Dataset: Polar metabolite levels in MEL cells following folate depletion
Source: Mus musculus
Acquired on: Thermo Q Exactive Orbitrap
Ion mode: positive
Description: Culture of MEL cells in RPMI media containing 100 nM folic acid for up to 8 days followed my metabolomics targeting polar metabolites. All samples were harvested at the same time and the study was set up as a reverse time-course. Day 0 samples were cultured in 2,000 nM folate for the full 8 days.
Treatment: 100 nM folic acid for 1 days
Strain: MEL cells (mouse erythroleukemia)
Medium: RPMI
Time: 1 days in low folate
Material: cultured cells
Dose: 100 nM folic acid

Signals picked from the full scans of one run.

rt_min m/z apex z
10.91 152.071 1.2e5 -
10.91 432.988 5.9e4 -
10.93 313.029 6.7e5 1
10.95 290.063 3.7e5 -
10.95 308.073 2.0e5 -
10.95 225.016 1.3e5 -
10.95 175.060 9.5e4 -
10.95 198.076 8.6e4 -
10.95 262.139 7.6e4 -
10.95 214.002 6.6e4 -
10.95 259.238 6.5e4 -
10.95 289.114 6.3e4 -
10.95 290.269 6.0e4 -
10.95 286.117 5.8e4 -
10.99 228.196 7.2e5 -
10.99 329.004 1.4e5 -
10.99 447.067 1.1e5 -
10.99 725.925 1.1e5 -
10.99 198.097 1.1e5 -
10.99 663.993 8.4e4 -
10.99 389.130 5.7e4 -
11.01 336.105 2.5e5 1
11.01 432.129 1.2e5 -
11.01 260.044 9.3e4 -
11.01 308.185 5.7e4 -
11.03 444.101 7.1e5 1
11.03 291.047 5.0e5 1
11.03 710.035 2.6e5 -
11.03 172.116 2.4e5 -
11.03 219.005 2.4e5 -
11.03 177.958 2.1e5 -
11.03 200.164 1.8e5 -
11.03 257.153 1.7e5 -
11.03 168.138 1.6e5 -
11.03 276.155 1.6e5 -
11.03 618.198 1.6e5 -
11.03 245.076 1.3e5 -
11.03 798.042 1.3e5 -
11.03 430.040 1.1e5 -
11.03 820.012 1.1e5 -
11.03 324.216 1.0e5 -
11.03 230.066 9.8e4 -
11.03 318.081 9.3e4 -
11.03 746.603 8.7e4 -
11.03 246.133 8.3e4 -
11.03 120.065 7.5e4 -
11.03 342.103 7.0e4 -
11.03 116.053 6.8e4 -
11.03 289.068 6.6e4 -
11.03 86.060 6.6e4 -
11.03 170.117 6.2e4 -
11.03 301.169 5.8e4 -
11.03 790.001 5.8e4 -
11.03 370.020 5.7e4 -
11.07 237.015 2.8e5 -
11.07 553.060 2.2e5 -
11.07 643.926 2.2e5 -
11.07 214.180 1.7e5 -
11.07 255.026 9.2e4 -
11.07 649.929 8.2e4 -
11.07 732.552 7.5e4 -
11.07 164.067 7.4e4 -
11.07 308.075 7.3e4 -
11.07 370.098 6.6e4 -
11.07 424.362 5.6e4 -
11.09 508.041 5.3e5 1
11.09 507.952 1.2e5 -
11.11 97.991 7.8e5 -
11.11 346.124 7.6e5 1
11.11 338.341 6.9e5 1
11.11 551.953 5.3e5 1
11.11 123.040 4.4e5 -
11.11 205.082 3.6e5 -
11.11 560.924 3.2e5 -
11.11 525.030 2.8e5 1
11.11 218.984 2.2e5 -
11.11 244.190 1.9e5 -
11.11 423.117 1.4e5 -
11.11 794.059 1.4e5 -
11.11 82.014 1.3e5 -
11.11 304.161 1.2e5 -
11.11 463.098 1.0e5 -
11.11 563.960 8.9e4 -
11.11 611.976 8.8e4 -
11.11 508.309 8.8e4 -
11.11 935.032 8.7e4 -
11.11 127.000 8.6e4 -
11.11 816.026 6.9e4 -
11.11 213.094 6.3e4 -
11.12 533.999 8.8e4 -
11.14 139.018 3.5e5 -
11.14 567.969 2.1e5 -
11.14 601.952 1.9e5 -
11.14 567.931 1.6e5 -
11.14 97.029 1.4e5 -
11.14 347.167 1.0e5 -
11.14 309.045 9.9e4 -
11.14 136.931 9.8e4 -
11.14 649.971 8.3e4 -
11.14 507.689 6.9e4 -
11.18 441.110 2.8e5 1
11.18 176.037 2.2e5 -
11.18 349.074 1.9e5 -
11.18 184.066 7.4e4 -
11.18 228.232 7.3e4 -
11.18 533.975 6.5e4 -
11.18 343.295 5.6e4 -
11.20 487.106 6.6e4 -
11.22 383.399 7.1e5 -
11.22 195.977 4.9e5 -
11.22 194.085 3.4e5 1
11.22 589.044 2.7e5 -
11.22 274.014 2.3e5 -
11.22 226.180 2.1e5 -
11.22 567.061 2.0e5 -
11.22 178.950 1.7e5 -
11.22 426.091 1.2e5 -
11.22 912.005 1.1e5 -
11.22 177.087 9.7e4 -
11.22 285.199 9.4e4 -
11.22 737.992 8.7e4 -
11.22 761.586 7.6e4 -
11.22 358.233 7.1e4 -
11.22 746.604 6.4e4 -
11.22 232.092 6.3e4 -
11.22 209.077 6.0e4 -
11.22 280.162 5.7e4 -
11.22 241.059 5.6e4 -
11.22 74.060 5.6e4 -
11.24 340.054 7.7e4 -
11.26 372.544 3.4e5 1
11.26 319.113 2.3e5 1
11.26 247.093 1.7e5 -
11.26 328.019 1.4e5 -
11.26 450.019 1.2e5 -
11.26 226.055 1.1e5 -
11.26 240.142 7.7e4 -
11.26 373.048 7.3e4 2
11.26 428.107 6.8e4 -
11.26 319.161 5.8e4 -
11.28 364.171 1.5e5 1
11.28 426.991 7.8e4 -
11.30 284.196 5.4e5 -
11.30 308.064 3.4e5 1
11.30 252.993 6.6e4 -
11.30 167.081 5.7e4 -
11.30 185.092 5.7e4 -
11.30 286.117 5.7e4 -
11.30 173.056 5.5e4 -
11.32 321.057 1.4e5 -
11.34 303.047 6.2e5 1
11.34 289.114 1.4e5 -
11.34 369.080 9.6e4 -
11.34 343.040 7.7e4 -
11.34 134.045 5.6e4 -
11.35 350.155 2.6e5 1
11.35 305.097 2.1e5 -
11.37 333.058 3.5e5 1
11.37 172.133 3.4e5 -
11.37 364.065 1.1e5 -
11.37 768.032 5.9e4 -
11.41 283.018 8.4e5 1
11.41 207.005 5.4e5 -
11.41 559.199 2.9e5 1
11.41 306.094 1.8e5 -
11.41 521.066 1.2e5 -
11.41 175.144 1.1e5 -
11.41 305.000 8.4e4 -
11.41 298.992 7.5e4 -
11.41 304.024 7.3e4 -
11.41 237.196 6.4e4 -
11.41 83.060 6.0e4 -
11.41 109.028 5.9e4 -
11.41 543.049 5.8e4 -
11.43 430.099 1.8e5 -
11.45 98.984 2.0e5 -
11.45 177.051 1.2e5 -
11.45 156.990 8.8e4 -
11.45 164.128 7.6e4 -
11.45 260.053 7.4e4 -
11.45 153.051 6.1e4 -
11.45 453.084 5.6e4 -
11.47 449.077 1.8e5 1
11.49 187.000 7.0e5 -
11.49 351.068 2.2e5 -
11.49 140.995 1.5e5 -
11.49 204.027 9.3e4 -
11.49 227.175 6.6e4 -
11.53 484.276 3.8e5 1
11.53 277.103 2.7e5 1
11.53 208.982 7.7e4 -
11.53 548.058 6.6e4 1
11.55 404.025 3.5e5 1
11.57 290.145 4.3e5 1
11.57 492.062 2.8e5 1
11.57 262.138 6.8e4 -
11.59 291.082 1.2e5 -
11.59 336.140 1.0e5 -
11.61 90.055 6.3e4 -
11.63 263.087 1.6e5 1
11.65 142.948 1.0e5 -
11.65 374.155 5.6e4 -
11.67 399.144 1.4e5 -
11.67 329.145 1.2e5 -
11.69 146.165 6.9e5 1
11.69 433.113 3.1e5 1
11.69 180.087 2.2e5 -
11.69 330.073 1.3e5 -
11.69 257.233 1.1e5 -
11.69 89.107 9.2e4 -
11.69 188.176 8.8e4 -
11.69 360.140 7.5e4 -
11.69 279.166 6.7e4 -
11.69 434.097 6.0e4 -
11.73 112.050 7.2e4 -
11.73 128.953 6.6e4 -
11.78 290.098 9.4e4 -
11.80 489.965 7.0e5 1
11.80 371.265 1.2e5 -
11.80 506.993 7.7e4 -
11.80 505.943 6.4e4 -
11.88 407.086 3.5e5 1
11.88 388.030 1.8e5 -
11.88 168.990 1.6e5 -
11.88 245.233 7.3e4 -
11.88 369.080 7.0e4 -
11.88 309.087 6.6e4 -
11.88 150.979 6.2e4 -
11.90 454.097 5.3e5 1
11.92 635.141 8.1e5 1
11.92 619.166 2.4e5 1
11.92 238.038 1.7e5 -
11.92 638.144 1.3e5 -
11.92 657.123 1.2e5 -
11.92 651.109 1.2e5 -
11.92 352.054 1.2e5 -
11.92 234.077 1.1e5 -
11.92 308.082 8.7e4 -
11.92 484.116 7.4e4 1
11.92 669.078 5.7e4 -
11.96 277.103 6.2e5 1
11.96 308.585 2.6e5 -
11.96 250.051 9.3e4 -
11.96 228.098 8.6e4 -
11.98 259.092 8.5e4 -
12.00 590.089 4.4e5 1
12.00 157.170 2.1e5 -
12.04 675.168 8.7e4 -
12.04 271.053 6.0e4 -
12.04 298.187 5.7e4 -
12.08 263.087 8.0e5 1
12.08 259.021 2.3e5 1
12.08 245.076 1.6e5 -
12.08 155.107 6.8e4 -
12.09 277.031 1.2e5 -
12.11 249.071 7.3e5 1
12.11 384.403 1.9e5 1
12.11 253.103 1.0e5 -
12.11 316.284 7.5e4 -
12.13 384.967 8.2e4 -
12.15 499.003 6.2e5 1
12.15 520.971 2.4e5 1
12.15 243.026 1.9e5 -
12.15 528.924 1.4e5 1
12.15 372.238 1.3e5 -
12.15 225.016 1.3e5 -
12.15 277.199 1.2e5 -
12.15 97.027 8.4e4 -
12.15 540.933 7.4e4 -
12.15 212.084 6.0e4 -
12.15 325.043 5.9e4 -
12.15 544.902 5.6e4 -
12.17 523.971 7.0e5 1
12.17 524.955 3.1e5 1
12.17 405.009 1.8e5 -
12.17 522.921 1.6e5 -
12.19 239.139 4.8e5 -
12.19 563.949 3.7e5 1
12.19 422.036 3.3e5 1
12.19 416.985 2.9e5 -
12.19 824.971 2.4e5 -
12.19 340.019 1.6e5 1
12.19 419.976 1.6e5 -
12.19 846.943 1.5e5 -
12.19 680.998 1.5e5 -
12.19 127.039 1.0e5 -
12.19 241.154 9.8e4 -
12.19 97.029 9.7e4 -
12.19 269.211 7.8e4 -
12.19 344.206 7.5e4 -
12.19 862.917 6.7e4 -
12.19 203.183 6.5e4 -
12.23 310.008 4.2e5 -
12.23 417.970 3.7e5 1
12.23 400.970 1.4e5 -
12.23 358.029 1.3e5 -
12.23 702.981 8.7e4 -
12.23 403.999 8.0e4 -
12.23 98.984 6.4e4 -
12.23 488.091 6.1e4 -
12.25 362.985 6.5e5 1
12.25 276.195 5.5e5 -
12.25 292.982 1.1e5 -
12.25 439.939 7.7e4 -
12.25 386.061 7.6e4 -
12.25 434.996 7.4e4 -
12.25 466.061 7.3e4 -
12.27 218.974 9.0e4 -
12.27 193.034 7.6e4 -
12.27 698.971 6.9e4 -
12.29 364.202 1.4e5 2
12.31 256.030 7.0e5 1
12.31 215.016 6.3e5 -
12.31 210.061 5.4e5 -
12.31 297.056 4.3e5 1
12.31 272.007 1.5e5 -
12.31 274.040 1.4e5 -
12.31 313.034 6.6e4 -
12.31 278.012 6.2e4 -
12.31 289.980 6.2e4 -
12.35 230.990 8.8e4 -
12.35 142.938 7.2e4 -
12.39 236.998 7.9e4 -
12.39 392.995 7.8e4 -
12.41 353.003 6.2e5 1
12.41 371.013 5.8e5 1
12.41 464.081 5.8e4 -
12.46 606.084 5.1e5 1
12.46 214.647 1.0e5 -
12.48 546.987 9.6e4 1
12.50 404.025 2.4e5 1
12.50 522.988 1.7e5 1
12.50 521.938 1.7e5 -
12.50 527.940 1.0e5 -
12.50 112.051 9.2e4 -
12.50 543.920 7.8e4 -
12.54 128.107 3.7e5 -
12.54 185.128 1.7e5 -
12.54 257.153 1.1e5 -
12.54 370.253 1.0e5 -
12.58 383.013 7.9e4 -
12.58 744.951 6.1e4 -
12.62 369.249 5.4e5 -
12.62 133.097 5.2e5 1
12.62 115.087 1.9e5 -
12.62 401.024 8.0e4 -
12.66 116.071 7.9e5 1
12.66 744.679 1.4e5 -
12.66 202.647 1.4e5 2
12.66 744.588 1.1e5 -
12.66 404.286 6.8e4 1
12.66 744.497 6.7e4 -
12.66 399.144 6.2e4 1
12.70 179.128 1.6e5 2
12.70 744.861 1.3e5 -
12.74 357.249 6.9e5 1
12.74 390.959 1.8e5 1
12.74 407.985 1.4e5 -
12.74 424.102 6.9e4 -
12.74 453.955 5.6e4 1
12.78 142.948 6.7e4 -
12.84 330.073 6.0e4 -
12.86 189.135 1.8e5 -
12.86 144.927 5.9e4 -
12.89 144.102 4.7e5 1
12.89 340.063 2.8e5 -
12.89 247.166 1.0e5 -
12.89 234.077 9.1e4 -
12.89 933.833 6.8e4 -
12.89 129.139 5.9e4 -
12.93 151.096 7.7e4 -
12.97 328.057 2.5e5 1
12.97 309.080 5.6e4 -
13.01 243.157 2.3e5 2
13.04 526.997 2.9e5 -
13.06 548.966 1.6e5 1
13.06 372.035 1.1e5 -
13.06 933.776 6.8e4 -
13.09 442.085 8.6e4 1
13.11 257.153 1.2e5 -
13.11 988.589 8.5e4 -
13.11 164.067 5.7e4 -
13.12 545.982 2.1e5 -
13.14 562.993 2.1e5 -
13.14 405.009 2.0e5 1
13.14 598.068 1.9e5 1
13.14 567.947 1.2e5 -
13.14 422.036 6.4e4 -
13.16 563.977 6.5e5 1
13.16 561.944 3.4e5 1
13.16 444.031 3.0e5 -
13.16 586.994 2.4e5 1
13.16 583.926 1.3e5 -
13.19 152.057 1.3e5 -
13.19 127.061 8.9e4 -
13.19 714.308 6.4e4 -
13.21 247.093 1.1e5 -
13.21 364.065 7.4e4 -
13.21 659.979 6.4e4 -
13.26 477.063 1.6e5 1
